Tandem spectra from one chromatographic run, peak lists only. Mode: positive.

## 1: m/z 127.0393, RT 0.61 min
81.031:7 84.959:38 85.962:4 98.051:4 102.971:9 113.033:9 120.980:4 127.040:100

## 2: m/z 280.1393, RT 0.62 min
81.069:13 84.043:6 104.053:8 116.069:48 117.069:6 120.054:7 122.056:5 136.076:100 137.074:11 143.054:5 150.061:37 162.044:6 175.074:5 175.150:5 195.141:7 211.928:6 215.152:5 218.128:5 218.911:8 220.914:8 231.046:7 235.148:6 236.090:5 236.984:8 262.106:9 275.157:8 278.177:6 280.138:20

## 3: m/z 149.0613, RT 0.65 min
84.958:7 93.067:7 102.051:6 103.054:5 105.033:14 106.034:5 107.021:8 122.015:6 130.039:5 130.965:5 132.005:11 132.038:10 133.104:8 140.947:9 149.059:100

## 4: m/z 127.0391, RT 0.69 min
82.065:4 84.930:5 84.959:45 92.016:4 98.985:3 100.025:4 102.971:4 110.057:3 120.978:4 127.039:100

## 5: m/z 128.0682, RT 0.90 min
100.073:31 115.021:22 128.072:100

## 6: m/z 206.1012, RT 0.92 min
118.065:15 130.067:5 132.080:5 143.075:4 144.080:12 146.061:50 147.063:4 159.092:8 170.059:5 188.071:100 189.075:16

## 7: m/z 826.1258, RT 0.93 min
162.163:5 188.072:22 189.078:7 203.057:5 205.098:22 206.104:5 207.095:5 221.064:5 242.922:5 243.941:8 245.924:5 287.981:8 373.969:5 382.051:6 413.968:5 426.977:5 464.961:8 475.995:6 540.005:5 562.890:6 615.002:5 616.956:5 621.944:8 622.031:100 623.030:25 644.003:19 646.061:5 782.034:5

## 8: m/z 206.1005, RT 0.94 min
118.065:7 132.082:3 144.080:5 146.061:27 147.062:3 159.094:5 188.071:100 189.076:12

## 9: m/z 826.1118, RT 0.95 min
80.947:3 146.059:4 147.067:3 188.072:23 203.050:8 204.981:4 205.047:6 205.097:44 206.103:11 305.957:4 333.945:4 410.149:4 443.047:4 472.951:5 474.466:4 477.987:7 540.004:5 558.042:4 576.171:4 587.044:5 597.500:3 621.869:5 621.949:7 622.030:100 623.026:16 624.033:6 644.018:9 774.529:4

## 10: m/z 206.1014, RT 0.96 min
118.063:11 132.080:6 142.063:4 143.073:6 144.082:10 146.060:35 147.065:5 159.092:9 188.071:100 189.076:8

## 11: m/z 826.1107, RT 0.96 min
161.036:4 177.010:5 188.070:18 203.050:7 205.098:40 219.073:4 229.978:4 267.929:4 274.933:4 291.940:4 331.947:8 356.978:5 393.977:5 415.966:6 416.956:5 461.982:5 476.008:5 477.991:8 539.994:6 543.332:4 573.018:6 622.030:100 623.027:19 625.886:4 644.012:8 648.079:4 693.565:4 747.011:5

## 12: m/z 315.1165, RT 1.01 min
80.045:5 105.032:25 111.904:5 129.098:5 149.061:100 149.090:4 150.063:22 153.056:5 186.998:6 192.021:5 211.108:4 214.127:4 218.053:4 241.079:6 245.068:4 248.952:6 278.090:8 279.126:4 291.019:4 292.041:5 304.034:5 313.064:4 313.131:6

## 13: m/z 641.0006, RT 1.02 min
218.108:56 236.110:64 273.019:42 279.126:44 302.067:53 310.091:51 327.903:44 339.897:42 354.081:42 354.108:47 371.422:53 373.971:47 396.821:51 400.110:44 415.957:44 423.840:62 439.886:56 440.415:69 467.124:58 483.843:82 505.115:60 522.005:53 541.005:62 557.006:64 562.007:44 622.032:100 637.254:44 639.157:44

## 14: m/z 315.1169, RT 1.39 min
95.085:6 105.038:14 118.060:9 140.996:10 147.054:5 149.024:4 149.060:100 150.067:9 170.065:5 211.032:9 215.023:5 226.038:7 226.129:8 233.033:5 247.239:8 250.948:5 255.028:7 263.073:7 269.094:5 279.960:7 285.793:12 296.116:8 299.080:5 313.185:10

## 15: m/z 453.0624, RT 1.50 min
137.097:10 150.064:8 162.057:8 166.015:13 180.093:9 202.014:9 209.073:10 210.045:13 219.029:10 220.029:14 221.022:13 225.029:8 228.055:15 229.066:8 230.045:9 238.043:9 245.998:9 254.036:10 264.015:25 265.908:8 282.030:100 300.040:31 365.088:11 373.231:9 376.848:8 408.225:8 409.947:8 453.061:74

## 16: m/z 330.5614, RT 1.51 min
101.061:6 117.093:6 119.048:4 149.060:50 162.056:100 163.061:20 168.101:5 174.028:7 190.019:4 190.052:11 208.062:19 210.041:6 212.022:4 220.023:8 228.050:6 235.993:5 237.218:7 238.040:13 246.013:8 254.032:7 256.051:15 264.014:15 265.003:7 265.028:4 268.125:5 282.028:60 283.029:8 300.035:32

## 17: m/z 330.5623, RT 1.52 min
97.064:6 149.061:82 162.055:100 163.055:13 173.004:6 174.028:6 190.015:11 190.052:38 193.001:7 202.017:7 205.071:8 208.062:21 209.066:6 210.043:15 220.030:10 223.014:6 236.040:23 238.045:21 246.009:7 246.034:6 254.038:7 256.051:22 260.039:6 264.025:17 282.028:87 294.241:7 300.033:11 320.678:6

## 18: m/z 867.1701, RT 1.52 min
205.096:4 210.048:7 229.859:4 238.061:4 264.016:28 265.021:4 282.030:74 283.033:5 300.039:6 359.039:5 416.484:4 439.071:4 453.062:100 454.064:27 455.072:6 471.070:44 472.024:4 472.075:17 473.004:4 475.047:5 488.510:4 557.608:4 592.983:4 598.970:4 660.112:39 661.123:25 662.131:7 663.121:4

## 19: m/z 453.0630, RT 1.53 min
140.065:9 147.048:7 162.053:16 172.006:8 174.023:8 177.069:7 191.059:8 192.034:7 202.019:15 210.047:11 218.000:7 220.028:14 222.008:8 229.096:17 236.024:9 238.044:40 246.012:10 254.041:7 256.053:13 257.051:8 264.023:16 273.022:9 280.993:11 282.026:94 293.017:7 331.182:11 451.222:9 453.062:100

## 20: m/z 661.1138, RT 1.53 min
162.058:12 189.013:7 190.048:12 202.018:13 208.058:10 210.046:7 220.032:10 236.023:6 238.038:23 246.012:6 252.023:8 254.032:7 256.047:4 264.019:37 282.029:49 283.034:10 285.054:5 300.040:13 328.030:5 359.051:7 409.464:5 453.061:100 454.065:16 455.058:9 455.257:4 457.052:6 471.070:42 472.070:14

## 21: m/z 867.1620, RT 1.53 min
184.004:3 202.019:7 220.027:8 230.037:4 238.037:5 246.007:3 256.051:4 264.021:32 282.030:38 283.038:4 300.044:4 301.045:5 453.060:100 454.066:20 455.064:5 456.063:3 471.074:35 472.029:6 472.084:6 473.065:4 556.591:5 660.113:38 661.108:11 662.131:6 834.452:3

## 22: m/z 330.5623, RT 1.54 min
89.057:6 95.085:6 119.040:8 149.058:66 162.055:87 163.059:44 166.079:7 180.066:7 190.049:55 192.034:16 200.011:11 202.016:9 208.061:50 210.046:13 220.025:7 226.041:6 236.033:10 238.040:13 244.014:7 256.048:29 258.196:10 264.018:22 274.061:8 282.028:100 300.039:28 302.048:6 310.025:9 328.042:13

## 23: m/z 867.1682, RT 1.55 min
162.054:3 192.032:4 202.022:4 246.009:8 264.017:15 282.031:29 300.010:4 452.421:3 453.006:4 453.061:100 454.063:21 457.056:3 471.068:27 472.069:11 660.113:29 661.118:12 662.121:4

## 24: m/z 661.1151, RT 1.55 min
162.052:6 174.027:6 190.020:5 202.015:5 208.060:11 210.044:4 220.029:10 236.027:6 238.036:8 246.003:6 252.022:5 254.033:6 256.049:10 264.018:20 273.027:7 276.040:4 282.029:50 283.034:5 300.038:15 359.038:8 453.061:100 453.195:5 454.065:23 457.068:4 471.072:26 472.080:10 495.123:5 509.021:9

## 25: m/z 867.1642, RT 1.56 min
208.063:5 238.049:5 246.006:10 254.032:6 256.049:3 264.018:13 265.025:4 266.031:3 282.029:46 283.030:4 300.041:6 453.062:100 454.067:19 456.054:4 471.072:38 472.074:16 473.068:7 509.036:5 560.077:3 660.118:50 661.116:24 662.120:4

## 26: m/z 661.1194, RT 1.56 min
162.051:6 174.027:4 202.018:11 208.031:6 208.063:20 218.012:6 220.019:7 238.034:10 246.008:12 252.017:6 256.049:5 264.020:34 273.025:8 282.029:61 283.035:10 286.010:4 300.042:18 358.764:5 368.049:6 452.788:5 452.993:8 453.059:100 454.063:18 455.050:5 471.067:52 472.064:13 494.084:5 622.023:6

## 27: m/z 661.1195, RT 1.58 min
80.937:4 126.031:4 200.004:4 208.060:23 220.007:4 220.031:10 228.056:6 238.040:11 252.031:7 254.030:7 256.048:8 264.020:41 273.028:4 282.028:63 283.042:5 286.025:5 300.041:13 314.969:5 394.247:4 453.059:100 454.056:17 456.110:4 459.081:5 471.068:28 472.077:11 473.574:4 489.030:4 569.037:4

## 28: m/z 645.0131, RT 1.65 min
246.009:28 288.986:28 366.068:26 367.006:29 369.912:30 393.968:36 402.954:33 415.174:26 428.988:26 439.324:39 439.768:34 452.169:39 459.373:32 459.971:34 491.019:26 518.981:36 521.946:29 525.952:70 531.418:25 536.196:25 546.787:28 546.957:32 556.825:34 576.560:36 603.982:30 610.776:36 638.157:49 645.009:100

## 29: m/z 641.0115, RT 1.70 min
239.054:47 268.994:53 282.039:42 287.948:47 332.965:60 334.869:81 372.972:49 479.509:63 483.257:51 488.160:47 490.046:42 497.968:47 507.931:42 520.004:51 521.002:72 525.719:47 534.329:63 538.359:63 545.903:58 559.151:70 569.917:63 574.942:60 590.096:67 594.120:67 602.044:72 604.887:60 622.034:77 641.012:100

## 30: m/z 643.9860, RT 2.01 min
269.059:46 291.882:44 299.949:56 312.197:43 330.199:100 337.208:43 349.167:46 349.967:43 378.134:43 385.019:43 406.468:50 415.809:50 429.022:44 439.081:48 446.385:63 449.244:65 470.740:61 473.141:52 474.478:48 499.017:44 517.870:44 525.805:57 541.989:80 543.049:43 602.026:80 602.173:48 622.019:63 641.008:76

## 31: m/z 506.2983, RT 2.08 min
126.048:8 127.058:8 130.071:11 190.051:7 195.118:20 198.104:9 215.138:41 216.138:15 218.960:11 219.940:8 223.022:9 240.208:8 259.008:8 312.193:55 313.194:11 354.030:8 360.141:10 375.050:13 394.170:9 409.252:11 418.946:11 450.741:11 473.256:9 480.851:9 503.249:8 503.718:9 504.246:10 506.294:100

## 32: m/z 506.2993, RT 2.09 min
119.073:5 126.053:16 147.053:6 154.123:5 167.100:7 195.111:21 206.057:6 215.143:41 216.880:6 235.087:5 239.967:5 300.159:6 311.106:5 312.158:7 312.193:24 314.928:5 355.048:5 368.349:4 401.250:4 409.246:25 425.030:5 429.045:4 450.014:6 483.161:5 483.568:6 486.965:5 504.251:6 506.296:100

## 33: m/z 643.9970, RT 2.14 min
235.093:47 248.059:39 280.954:39 302.930:37 328.036:37 330.062:60 330.199:56 331.094:63 331.410:39 332.177:47 345.137:40 348.998:60 352.181:42 370.875:37 406.112:37 406.227:46 412.006:42 418.066:47 470.112:47 495.954:40 523.291:39 527.228:39 540.022:54 557.014:46 622.033:63 624.174:47 640.998:100 641.141:42

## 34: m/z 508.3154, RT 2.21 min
95.012:6 126.055:10 167.052:5 169.136:14 195.111:9 197.127:18 198.134:6 215.141:40 248.011:6 266.019:6 284.051:8 303.167:5 305.975:6 312.192:29 313.197:14 337.091:5 339.192:6 348.190:6 354.127:7 358.117:5 382.416:5 404.129:6 409.245:28 410.248:9 490.011:5 506.187:8 506.291:15 508.312:100

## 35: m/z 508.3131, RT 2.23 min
105.037:5 143.992:5 147.112:6 167.116:5 169.134:33 195.109:7 197.128:6 215.071:6 215.141:40 216.139:6 276.990:7 294.190:5 300.104:6 312.193:47 313.195:18 327.899:5 343.158:5 345.000:5 363.014:6 409.247:52 410.247:22 411.245:6 438.100:5 466.125:5 470.763:5 482.239:5 506.305:12 508.311:100

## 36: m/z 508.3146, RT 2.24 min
98.064:5 123.040:3 126.055:11 167.114:4 169.138:14 195.116:10 196.120:3 197.133:14 215.141:41 253.015:4 258.079:4 261.041:8 271.946:5 312.189:47 313.195:13 320.042:4 322.188:3 362.054:3 363.010:7 378.174:5 383.171:4 387.007:6 399.326:5 406.246:5 409.245:25 505.271:5 506.306:4 508.318:100

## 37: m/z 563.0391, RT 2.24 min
126.095:7 154.983:8 159.005:10 166.087:6 176.979:8 204.066:8 229.000:8 249.161:7 273.142:8 293.015:100 295.019:9 311.031:9 317.657:8 412.897:6 430.167:6 432.224:6 444.954:7 458.985:6 474.039:9 488.047:7 500.045:6 506.505:6 518.001:7 522.031:8 532.008:8 533.149:7 546.173:9 559.628:7

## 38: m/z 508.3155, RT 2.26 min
126.056:13 156.999:3 169.131:17 170.140:4 195.111:6 197.128:25 215.141:25 216.142:5 236.856:6 241.945:5 250.021:4 271.033:4 312.192:51 313.195:9 315.007:4 348.172:5 363.019:4 364.134:4 400.025:4 409.246:19 410.247:6 426.009:4 426.154:4 473.179:4 479.338:4 500.053:5 506.295:5 508.315:100

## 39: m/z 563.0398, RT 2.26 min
116.024:5 174.020:5 176.116:6 189.093:5 223.952:8 232.048:6 235.074:5 292.964:5 293.014:100 293.069:10 294.015:22 295.004:8 296.008:5 297.128:5 298.958:7 311.031:15 313.008:6 314.935:5 363.014:6 367.017:5 396.991:6 398.737:6 401.481:5 417.177:6 448.483:5 452.243:5 478.040:6 513.207:6

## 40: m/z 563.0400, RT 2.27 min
110.968:4 117.905:4 163.059:5 230.830:5 271.033:13 272.039:4 274.177:7 291.160:5 293.015:100 293.136:4 294.027:12 295.012:8 306.136:7 310.144:4 311.029:9 323.088:4 334.068:4 339.688:4 341.112:4 346.009:6 362.152:4 362.954:6 446.964:6 461.250:4 473.248:7 501.043:5 538.098:4 560.246:4

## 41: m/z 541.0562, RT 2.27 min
116.026:11 121.039:6 137.025:5 155.167:6 156.012:46 157.030:8 177.974:5 181.958:6 215.081:8 232.169:6 270.983:7 271.034:100 273.029:6 290.007:6 297.120:6 337.106:6 345.998:7 351.092:6 376.960:6 395.086:7 418.064:6 433.169:7 445.972:6 458.088:7 461.554:8 475.045:8 503.121:8 526.224:7

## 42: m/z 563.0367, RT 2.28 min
155.061:6 174.093:8 200.117:9 217.124:6 255.071:7 264.998:9 273.031:7 292.195:6 293.015:100 293.124:8 294.026:16 294.139:8 295.012:10 297.133:6 299.086:11 325.035:8 337.001:9 353.041:7 363.003:6 382.974:8 402.139:6 419.097:8 461.460:6 462.240:7 464.156:6 468.975:6 555.300:7 559.594:10

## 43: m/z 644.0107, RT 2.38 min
114.091:6 121.027:7 132.084:8 149.060:8 175.024:6 194.085:7 213.111:8 214.046:7 232.926:7 238.053:9 335.024:6 337.123:10 361.073:10 391.115:7 400.742:7 460.001:7 463.176:7 471.194:7 501.612:7 509.595:8 566.574:10 587.433:6 602.029:16 615.246:6 623.031:7 640.997:18 641.505:10 644.014:100

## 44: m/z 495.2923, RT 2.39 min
98.095:6 115.021:3 119.051:9 129.140:9 133.100:3 147.045:44 148.045:6 155.117:14 162.089:4 203.117:8 204.101:11 214.191:13 217.097:3 229.200:9 251.072:8 265.083:10 275.172:4 276.184:4 301.163:4 302.132:3 349.261:8 360.230:8 361.232:5 367.157:4 375.239:13 477.258:4 493.276:69 495.298:100

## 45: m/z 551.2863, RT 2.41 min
101.082:8 130.142:7 145.030:6 171.148:21 213.121:9 245.127:7 265.043:10 265.072:7 267.061:6 273.043:6 277.194:6 286.022:6 294.212:8 307.062:6 309.958:8 356.040:8 365.119:7 369.065:9 403.497:7 435.195:13 438.686:9 462.669:6 491.286:6 492.130:7 521.269:6 534.233:6 548.045:10 551.283:100

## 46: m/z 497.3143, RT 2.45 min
88.041:6 129.138:21 130.141:12 136.071:6 147.043:47 205.136:11 206.114:8 207.121:9 250.094:6 265.076:6 266.097:11 278.184:6 281.904:7 342.273:8 351.271:8 365.180:6 375.249:9 385.966:7 409.050:7 433.944:7 440.959:6 476.727:6 479.543:7 494.285:66 494.675:7 494.994:9 495.288:60 497.309:100

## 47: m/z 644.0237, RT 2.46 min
157.134:89 206.039:68 242.012:52 250.042:93 252.031:70 272.091:70 296.021:59 313.026:100 328.139:66 374.944:68 376.053:55 383.972:59 419.124:66 451.096:82 460.124:70 486.086:66 493.458:59 506.080:52 517.165:59 522.018:66 538.926:68 555.451:55 557.016:70 612.056:59 615.237:82 628.713:61 641.001:89 641.681:64

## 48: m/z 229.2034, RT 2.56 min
95.092:9 100.078:6 117.032:8 118.964:7 119.049:20 122.061:7 123.043:19 147.047:47 148.049:12 148.079:7 152.988:8 155.117:8 159.969:7 163.040:57 164.041:15 166.059:7 167.041:5 167.069:16 168.074:100 177.022:5 187.002:6 188.948:5 205.012:6 205.121:7 206.112:15 211.091:5 215.026:5 215.102:7

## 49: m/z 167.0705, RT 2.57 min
78.045:6 84.080:7 84.959:29 102.966:6 107.047:6 119.964:7 124.086:17 125.985:18 131.071:6 143.995:12 150.068:8 151.006:7 152.042:8 162.007:17 167.070:100

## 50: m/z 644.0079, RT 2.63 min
117.032:7 118.084:8 120.001:7 146.993:10 153.054:7 162.054:9 167.938:7 183.147:7 254.843:7 266.029:7 287.937:9 309.078:7 358.187:9 386.804:7 399.030:11 439.032:9 440.192:7 447.232:10 461.208:9 466.406:7 522.029:8 529.054:10 562.104:8 564.246:9 604.590:9 630.315:10 641.010:13 644.011:100

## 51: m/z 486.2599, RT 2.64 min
117.032:8 123.048:9 131.026:9 137.057:9 145.028:43 154.142:11 163.072:11 177.054:64 178.056:7 191.057:8 200.072:8 203.001:8 222.113:72 229.124:7 235.104:7 236.135:15 253.149:8 255.995:9 290.154:7 292.208:12 298.925:7 310.211:29 322.212:11 324.225:12 345.046:12 475.030:8 483.215:10 486.254:100

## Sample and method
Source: Homo sapiens
Acquired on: impact
Study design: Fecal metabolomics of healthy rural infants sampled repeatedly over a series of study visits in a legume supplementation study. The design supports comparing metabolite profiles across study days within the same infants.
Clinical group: healthy
Time: day 12
Extract: ethanol-water (9:1)
Material: feces
Method: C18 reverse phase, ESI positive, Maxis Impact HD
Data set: Malawi Legume Study
